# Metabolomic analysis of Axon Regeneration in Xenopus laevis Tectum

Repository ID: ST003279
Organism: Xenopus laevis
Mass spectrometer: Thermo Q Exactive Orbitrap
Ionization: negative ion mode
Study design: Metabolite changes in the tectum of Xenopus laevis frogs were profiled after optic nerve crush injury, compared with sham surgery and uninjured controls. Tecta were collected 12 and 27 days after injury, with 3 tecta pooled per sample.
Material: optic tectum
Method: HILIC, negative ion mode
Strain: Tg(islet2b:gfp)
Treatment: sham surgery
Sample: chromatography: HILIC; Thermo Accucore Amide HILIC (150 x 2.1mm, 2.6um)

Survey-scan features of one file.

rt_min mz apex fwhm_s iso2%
4.83 145.9409 5.5e4 4 -
4.83 215.8684 5.4e4 3 -
4.83 249.9421 5.3e4 12 -
4.83 238.8584 5.1e4 4 -
4.83 87.7261 4.9e4 7 -
4.83 258.9162 4.8e4 7 -
4.83 145.0498 4.7e4 5 -
4.83 140.9853 4.7e4 3 -
4.83 199.7977 4.6e4 13 -
4.83 128.8771 4.6e4 4 -
4.83 228.9941 4.3e4 9 -
4.83 164.1017 4.3e4 4 -
4.83 171.8705 4.3e4 5 -
4.83 178.9038 3.9e4 6 -
4.83 240.8555 3.6e4 9 -
4.83 121.0285 3.5e4 7 -
4.83 121.0133 3.4e4 4 -
4.83 142.8958 3.3e4 6 -
4.83 87.7263 3.1e4 16 -
4.83 191.9285 3.1e4 8 -
4.83 162.9022 3.1e4 31 -
4.83 206.9444 3.0e4 7 -
4.83 168.8749 2.9e4 7 -
4.83 194.9239 2.8e4 7 -
4.83 225.8972 2.5e4 13 -
4.83 298.7410 2.2e4 4 -
4.83 344.9794 1.5e4 14 -
4.90 156.0561 1.1e5 9 -
4.90 90.9933 9.0e4 6 -
4.90 256.8223 4.9e4 6 -
4.90 236.0873 4.7e4 9 -
4.90 183.8480 3.3e4 12 -
4.90 220.7976 3.2e4 16 -
4.90 218.8172 2.4e4 9 -
4.90 245.9476 2.2e4 8 -
4.90 119.9461 1.4e4 7 -
4.91 91.0103 7.3e4 7 -
4.91 232.1088 5.6e4 4 -
4.91 789.5446 4.6e4 6 -
4.91 152.8831 2.5e4 10 -
4.91 991.8532 1.2e4 7 -
4.95 305.9639 1.5e5 5 -
4.95 135.9702 1.4e5 5 -
4.95 148.0067 1.4e5 5 -
4.95 204.9439 1.4e5 8 -
4.95 94.9240 1.4e5 6 -
4.95 171.8707 1.4e5 4 -
4.95 260.1410 1.3e5 5 -
4.95 169.8735 1.3e5 6 -
4.95 246.1253 1.3e5 9 -
4.95 107.9929 1.2e5 4 -
4.95 165.8435 1.2e5 6 -
4.95 420.6034 1.2e5 6 -
4.95 181.8388 1.2e5 8 -
4.95 224.0775 1.1e5 5 -
4.95 179.9024 1.1e5 6 -
4.95 191.8548 1.1e5 14 -
4.95 105.9594 1.1e5 4 -
4.95 454.6777 1.0e5 6 -
4.95 180.9727 1.0e5 10 -
4.95 307.9614 1.0e5 9 -
4.95 212.9790 1.0e5 7 -
4.95 248.8876 9.8e4 4 -
4.95 253.8272 9.8e4 16 -
4.95 465.7194 9.8e4 7 -
4.95 228.9942 9.7e4 6 -
4.95 174.8644 9.7e4 9 -
4.95 297.8698 9.6e4 6 -
4.95 127.8692 9.4e4 7 -
4.95 447.6734 9.3e4 8 -
4.95 110.9991 9.0e4 5 -
4.95 184.8861 8.9e4 5 -
4.95 157.8706 8.8e4 4 -
4.95 258.8194 8.8e4 15 -
4.95 209.0617 8.7e4 7 -
4.95 89.0233 8.5e4 4 -
4.95 75.0076 8.2e4 6 -
4.95 144.9911 7.8e4 4 -
4.95 181.8371 7.6e4 6 -
4.95 194.9150 7.6e4 5 -
4.95 219.0907 7.6e4 7 -
4.95 185.8654 7.5e4 5 -
4.95 279.8672 7.4e4 5 -
4.95 240.8556 7.3e4 9 -
4.95 252.1091 7.2e4 7 -
4.95 258.9163 7.1e4 6 -
4.95 414.6124 7.1e4 7 -
4.95 419.6419 6.3e4 8 -
4.95 473.7076 6.2e4 7 -
4.95 168.8750 6.1e4 9 -
4.95 162.8262 6.1e4 6 -
4.95 238.0933 6.1e4 5 -
4.95 299.8667 6.0e4 7 -
4.95 898.3393 5.9e4 6 -
4.95 220.8143 5.9e4 7 -
4.95 186.8832 5.8e4 5 -
4.95 162.7828 5.6e4 6 -
4.95 118.0038 5.5e4 5 -
4.95 211.8059 5.3e4 5 -
4.95 182.8996 5.2e4 7 -
4.95 879.1765 5.1e4 5 -
4.95 181.8995 5.1e4 8 -
4.95 213.8030 5.0e4 6 -
4.95 316.8016 5.0e4 9 -
4.95 250.8845 4.9e4 8 -
4.95 87.7318 4.9e4 9 -
4.95 162.8602 4.9e4 6 -
4.95 386.0752 4.8e4 4 -
4.95 435.6924 4.8e4 6 -
4.95 192.0512 4.7e4 7 -
4.95 162.8937 4.7e4 7 -
4.95 87.7277 4.6e4 12 -
4.95 293.0900 4.6e4 7 -
4.95 144.9767 4.5e4 8 -
4.95 452.6803 4.4e4 10 -
4.95 150.8859 4.3e4 7 -
4.95 231.9318 4.2e4 10 -
4.95 229.8844 4.1e4 8 -
4.95 121.0035 4.1e4 7 -
4.95 140.9854 4.1e4 9 -
4.95 118.9299 4.0e4 12 -
4.95 456.6743 3.9e4 10 -
4.95 178.9769 3.7e4 6 -
4.95 248.9609 3.7e4 12 -
4.95 87.7297 3.7e4 3 -
4.95 166.9237 3.7e4 6 -
4.95 422.6006 3.7e4 6 -
4.95 185.8451 3.6e4 6 -
4.95 94.9895 3.4e4 4 -
4.95 241.7581 3.4e4 7 -
4.95 87.7298 3.3e4 12 -
4.95 153.9916 3.3e4 5 -
4.95 328.1285 3.2e4 7 -
4.95 87.7308 3.1e4 9 -
4.95 87.7283 2.9e4 5 -
4.95 194.9884 2.8e4 3 -
4.98 145.0498 6.4e3 12 -
5.00 160.8452 1.3e5 9 -
5.00 162.8420 1.2e5 7 -
5.00 160.8466 4.0e4 9 -
5.00 162.8315 4.0e4 6 -
5.00 170.9437 3.4e4 6 -
5.00 159.8688 3.1e4 8 -
5.00 218.8008 3.0e4 14 -
5.00 140.9119 1.6e4 6 -
5.00 141.8672 9.9e3 23 -
5.02 87.7277 3.7e4 4 -
5.07 294.9825 8.6e3 23 -
5.12 138.8592 5.2e4 4 -
5.12 112.9823 8.4e3 14 -
5.14 311.1691 7.8e3 9 -
5.16 197.8125 1.4e5 15 -
5.16 443.6791 1.3e5 6 -
5.16 437.6880 1.2e5 4 -
5.16 413.6507 1.2e5 4 -
5.16 411.6536 1.1e5 4 -
5.16 195.8157 1.1e5 5 -
5.16 162.8424 8.0e4 5 -
5.16 415.6478 7.9e4 4 -
5.16 182.8962 6.6e4 6 -
5.16 228.9941 3.4e4 7 -
5.16 195.8172 3.2e4 4 -
5.16 160.8464 3.2e4 6 -
5.16 156.0560 2.9e4 12 -
5.16 162.8433 2.8e4 4 -
5.16 164.8390 2.6e4 6 -
5.16 456.6743 2.0e4 4 -
5.16 197.7333 1.9e4 7 -
5.16 160.7873 1.7e4 4 -
5.16 162.7832 1.5e4 4 -
5.16 162.8606 1.5e4 4 -
5.16 87.7254 1.2e4 15 -
5.16 162.8165 1.0e4 6 -
5.21 80.9729 2.1e4 7 -
5.21 148.9516 6.7e3 8 -
5.21 197.7923 5.7e3 7 -
5.23 187.8611 1.8e4 5 -
5.23 168.9887 1.2e4 12 -
5.23 344.9794 1.1e4 14 -
5.23 263.9578 7.7e3 12 -
5.25 352.0731 9.5e3 20 -
5.25 328.1284 9.5e3 13 -
5.28 223.7985 1.5e5 4 59
5.28 179.8415 1.5e5 5 -
5.28 437.6881 1.4e5 4 -
5.28 259.8166 1.4e5 4 -
5.28 200.1191 1.3e5 4 -
5.28 182.8963 1.3e5 4 -
5.28 411.6537 1.3e5 5 -
5.28 203.8442 1.2e5 4 -
5.28 161.8492 1.2e5 4 -
5.28 469.7135 1.1e5 4 -
5.28 415.6478 1.1e5 4 -
5.28 180.9726 1.0e5 5 -
5.28 381.1607 9.7e4 4 31
5.28 413.6506 9.6e4 4 -
5.28 126.8801 9.5e4 4 -
5.28 159.8446 9.4e4 5 -
5.28 163.8463 9.3e4 5 -
5.28 94.9240 9.0e4 4 -
5.28 128.9587 8.6e4 5 -
5.28 189.9312 8.5e4 4 -
5.28 127.8964 8.1e4 4 -
5.28 467.7164 7.5e4 4 -
5.28 128.8772 7.1e4 5 -
5.28 265.8515 7.0e4 4 -
5.28 416.6092 6.9e4 5 -
5.28 471.7102 6.8e4 4 -
5.28 170.9437 6.6e4 5 -
5.28 238.8584 6.6e4 5 -
5.28 157.8624 6.6e4 5 -
5.28 236.0961 6.4e4 4 -
5.28 211.8307 6.1e4 5 -
5.28 409.6567 5.9e4 5 -
5.28 248.8874 5.9e4 4 -
5.28 174.8644 5.8e4 4 -
5.28 418.6061 5.7e4 4 -
5.28 104.9528 5.4e4 5 -
5.28 420.6034 5.1e4 4 -
5.28 307.9614 5.1e4 4 -
5.28 174.0942 5.1e4 12 -
5.28 172.0913 5.0e4 8 -
5.28 159.8595 5.0e4 5 -
5.28 125.8720 5.0e4 4 -
5.28 171.8706 4.9e4 5 -
5.28 157.8717 4.9e4 6 -
5.28 305.9637 4.8e4 8 -
5.28 232.1092 4.5e4 4 -
5.28 135.9701 4.5e4 5 -
5.28 148.0066 4.3e4 5 -
5.28 209.0615 4.0e4 5 -
5.28 267.8485 3.8e4 7 -
5.28 240.8556 3.8e4 5 -
5.28 184.8861 3.7e4 8 -
5.28 417.6449 3.7e4 5 -
5.28 186.8832 3.5e4 5 -
5.28 165.0006 3.5e4 12 -
5.28 188.9328 3.4e4 6 -
5.28 191.8548 3.4e4 7 -
5.28 165.8434 3.3e4 4 -
5.28 181.8995 3.3e4 5 -
5.28 199.7994 3.2e4 6 -
5.28 185.8653 3.2e4 4 -
5.28 105.9593 3.1e4 8 -
5.28 181.8374 2.9e4 3 -
5.28 168.8749 2.9e4 3 -
5.28 454.6772 2.8e4 5 -
5.28 107.9928 2.8e4 4 -
5.28 248.9606 2.6e4 7 -
5.28 414.6119 2.5e4 5 -
5.28 473.7074 2.4e4 6 -
5.28 256.8223 2.4e4 5 -
5.28 164.9267 2.4e4 5 -
5.28 258.8192 2.3e4 7 -
5.28 447.6732 2.3e4 6 -
5.28 183.8479 2.3e4 3 -
5.28 138.9060 2.3e4 9 -
5.28 452.6801 2.2e4 5 -
5.28 88.0029 2.2e4 5 -
5.28 153.9915 2.2e4 8 -
5.28 127.8691 2.1e4 5 -
5.28 241.7578 2.1e4 6 -
5.28 152.8830 2.0e4 5 -
5.28 121.0034 2.0e4 8 -
5.28 227.7938 1.9e4 8 -
5.28 110.9990 1.9e4 7 -
5.28 238.0932 1.8e4 9 -
5.28 182.8995 1.7e4 5 -
5.28 87.7263 1.6e4 6 -
5.28 243.7556 1.6e4 5 -
5.28 789.5478 1.5e4 9 -
5.28 242.9439 1.5e4 5 -
5.28 309.9586 1.4e4 9 -
5.28 96.9589 1.4e4 13 -
5.28 220.7977 1.4e4 7 -
5.28 159.9937 1.3e4 6 -
5.28 194.9239 1.3e4 4 -
5.28 211.8057 1.2e4 13 -
5.28 131.0360 1.0e4 6 -
5.28 636.3810 9.8e3 6 -
5.28 138.0188 9.4e3 5 -
5.30 87.7281 2.0e4 5 -
5.30 87.7263 1.6e4 5 -
5.30 87.7307 1.0e4 6 -
5.30 314.1128 9.1e3 9 -
5.32 789.5255 1.6e4 9 -
5.39 87.7302 7.7e3 4 -
5.39 993.6603 7.4e3 3 -
5.40 102.9557 7.4e4 4 -
5.40 92.9269 5.7e4 5 -
5.40 197.8028 5.2e4 10 -
5.40 84.9500 5.2e4 8 -
5.40 195.8059 4.2e4 8 -
5.40 197.8037 3.8e4 4 -
5.40 94.9240 3.7e4 5 -
5.46 169.8330 6.1e3 7 -
5.46 344.9794 6.1e3 12 -
5.47 173.0845 2.2e4 5 -
5.47 177.8649 6.4e3 9 -
5.49 195.8159 2.4e4 5 -
5.49 202.8022 1.9e4 4 -
5.49 199.8102 1.4e4 4 -
5.49 195.8030 1.3e4 5 -
5.49 135.0191 6.8e3 9 -
5.49 299.8664 5.7e3 12 -
5.53 180.9725 3.7e4 7 -
5.53 127.0003 6.1e3 7 -
5.54 187.8606 7.3e4 9 -
5.54 189.8576 4.9e4 10 -
5.56 123.9011 9.3e4 3 -
5.56 82.9529 5.6e4 7 -
5.56 157.8717 2.4e4 15 -
5.56 157.8704 1.5e4 13 -
5.58 80.9736 1.4e5 6 -
5.58 82.9707 5.1e4 3 -
5.58 105.0182 1.6e4 5 -
5.58 94.9239 1.1e4 6 -
5.70 134.8650 1.1e5 3 -
5.70 102.9556 4.1e4 4 -
5.70 92.0058 1.9e4 7 -
5.70 93.0067 7.6e3 7 -
5.75 160.8413 1.0e5 4 -
5.75 162.8383 9.1e4 5 -
5.75 180.9724 8.7e4 5 -
5.75 248.9605 3.7e4 6 -
5.75 164.8354 2.8e4 5 -
5.75 170.9435 2.7e4 5 -
5.75 190.9279 2.6e4 4 -
5.75 238.9316 2.3e4 6 -
5.75 170.8701 2.2e4 5 -
5.75 104.9527 1.7e4 6 -
5.75 316.9481 1.5e4 6 -
5.75 172.8672 1.4e4 5 -
5.75 258.9161 1.3e4 7 -
5.75 180.8990 1.3e4 6 -
5.75 92.9268 1.2e4 6 -
5.75 228.9027 1.0e4 6 -
5.75 306.9195 1.0e4 6 -
5.75 172.9406 9.2e3 6 -
5.75 127.0002 8.5e3 3 -
5.75 248.8871 8.3e3 6 -
5.75 384.9358 8.2e3 4 -
5.75 240.9287 6.9e3 5 -
5.75 326.9036 6.0e3 6 -
5.75 296.8905 5.8e3 5 -
5.77 91.0024 1.4e5 3 -
5.82 172.0873 2.8e4 6 -
5.84 134.8651 8.1e3 5 -
5.89 180.9725 8.6e4 3 -
5.89 248.9606 4.9e4 4 -
5.89 162.8383 3.7e4 5 -
5.89 102.9557 3.6e4 10 -
5.89 170.9436 3.0e4 4 -
5.89 238.9317 2.6e4 4 -
5.89 316.9482 1.8e4 4 -
5.89 104.9527 1.3e4 7 -
5.89 164.8354 1.1e4 5 -
5.89 172.9406 1.0e4 5 -
5.89 384.9360 8.2e3 4 -
5.89 127.0003 8.0e3 5 -
5.89 170.8702 7.6e3 6 -
5.89 240.9288 7.0e3 7 -
5.89 160.9147 6.9e3 8 -
5.89 296.8906 5.9e3 5 -
5.89 230.8998 5.9e3 6 -
5.94 105.0182 1.3e4 9 -
5.96 82.9707 1.3e4 5 -
6.01 180.9724 9.8e4 4 -
6.01 162.8383 5.3e4 4 -
6.01 160.8413 4.9e4 4 -
6.01 190.9279 1.7e4 4 -
6.01 164.8354 1.4e4 6 -
6.01 170.8702 1.4e4 5 -
6.01 132.8669 9.6e3 5 -
6.01 127.0003 9.4e3 4 -
6.01 172.8672 9.3e3 7 -
6.01 306.9195 9.2e3 6 -
6.01 113.9879 8.7e3 4 -
6.01 228.9027 7.5e3 8 -
6.01 134.8639 6.7e3 7 -
6.01 296.8906 6.4e3 5 -
6.01 374.9069 6.2e3 6 -
6.14 162.8383 3.0e4 4 -
6.14 160.8413 2.9e4 4 -
6.14 190.9280 1.1e4 5 -
6.14 164.8354 1.0e4 4 -
6.14 92.0058 9.1e3 4 -
6.15 180.9725 4.3e4 4 -
6.15 102.9557 2.4e4 4 -
6.15 170.9436 1.4e4 4 -
6.15 82.9707 1.3e4 4 -
6.15 104.9527 9.2e3 4 -
6.24 102.9557 1.5e4 6 -
6.26 162.8383 7.0e4 4 -
6.26 160.8413 6.9e4 4 -
6.26 180.9725 6.2e4 3 -
6.26 172.0873 3.8e4 9 -
6.26 248.9606 3.2e4 4 -
6.26 164.8354 2.3e4 4 -
6.26 170.9436 1.8e4 4 -
